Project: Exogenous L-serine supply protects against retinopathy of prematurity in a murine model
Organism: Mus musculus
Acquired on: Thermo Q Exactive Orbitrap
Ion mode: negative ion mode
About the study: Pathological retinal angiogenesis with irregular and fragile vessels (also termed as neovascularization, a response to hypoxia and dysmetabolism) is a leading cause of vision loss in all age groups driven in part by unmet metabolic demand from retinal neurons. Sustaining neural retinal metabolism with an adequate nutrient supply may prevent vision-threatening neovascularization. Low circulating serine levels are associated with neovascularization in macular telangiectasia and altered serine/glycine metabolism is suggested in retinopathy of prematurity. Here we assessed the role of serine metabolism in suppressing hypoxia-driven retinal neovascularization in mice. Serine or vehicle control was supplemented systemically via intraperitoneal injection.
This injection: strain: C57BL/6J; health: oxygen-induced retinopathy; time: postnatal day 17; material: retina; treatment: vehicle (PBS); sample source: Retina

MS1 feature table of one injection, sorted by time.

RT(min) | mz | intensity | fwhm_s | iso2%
12.88 | 214.0471 | 2.0e6 | 10 | 1
12.88 | 96.9757 | 2.6e5 | 6 | -
12.93 | 96.9586 | 2.7e7 | 11 | 5
12.93 | 194.9259 | 6.7e6 | 9 | 8
12.93 | 216.9079 | 1.5e5 | 9 | -
12.93 | 79.9560 | 1.5e5 | 11 | -
12.95 | 97.9580 | 1.5e5 | 11 | -
12.97 | 96.9757 | 2.5e5 | 7 | -
12.99 | 96.9409 | 1.6e5 | 8 | -
13.06 | 241.0104 | 1.5e5 | 10 | -
13.06 | 296.0068 | 1.3e5 | 27 | -
13.08 | 140.0102 | 7.0e6 | 14 | 1
13.08 | 78.9577 | 3.8e6 | 15 | -
13.08 | 88.9866 | 7.6e5 | 11 | -
13.08 | 281.0296 | 3.2e5 | 10 | -
13.08 | 237.9873 | 1.7e5 | 14 | -
13.08 | 154.9735 | 1.1e5 | 10 | -
13.13 | 353.0032 | 2.0e5 | 9 | -
13.15 | 386.0318 | 2.0e6 | 10 | 7
13.15 | 131.0811 | 7.9e5 | 10 | -
13.15 | 174.0869 | 4.7e5 | 10 | -
13.17 | 173.0076 | 1.4e6 | 8 | 1
13.17 | 129.0178 | 7.5e5 | 8 | -
13.17 | 85.0282 | 3.6e5 | 9 | -
13.17 | 247.0558 | 1.5e5 | 10 | -
13.17 | 111.0073 | 1.4e5 | 8 | -
13.20 | 106.0396 | 3.3e5 | 16 | -
13.20 | 107.0349 | 1.1e5 | 18 | -
13.22 | 102.0546 | 2.5e6 | 11 | -
13.22 | 336.0147 | 3.9e5 | 9 | 3
13.25 | 133.0127 | 1.0e6 | 37 | -
13.27 | 165.0389 | 1.3e5 | 38 | -
13.29 | 262.0556 | 1.6e5 | 10 | -
13.33 | 261.0715 | 3.3e5 | 9 | -
13.35 | 194.8671 | 1.2e5 | 81 | -
13.35 | 107.9327 | 1.1e5 | 132 | -
13.38 | 425.0793 | 8.9e5 | 9 | 7
13.38 | 429.0862 | 1.5e5 | 9 | 10
13.40 | 604.0686 | 1.5e5 | 9 | 4
13.44 | 579.0257 | 3.9e5 | 8 | 4
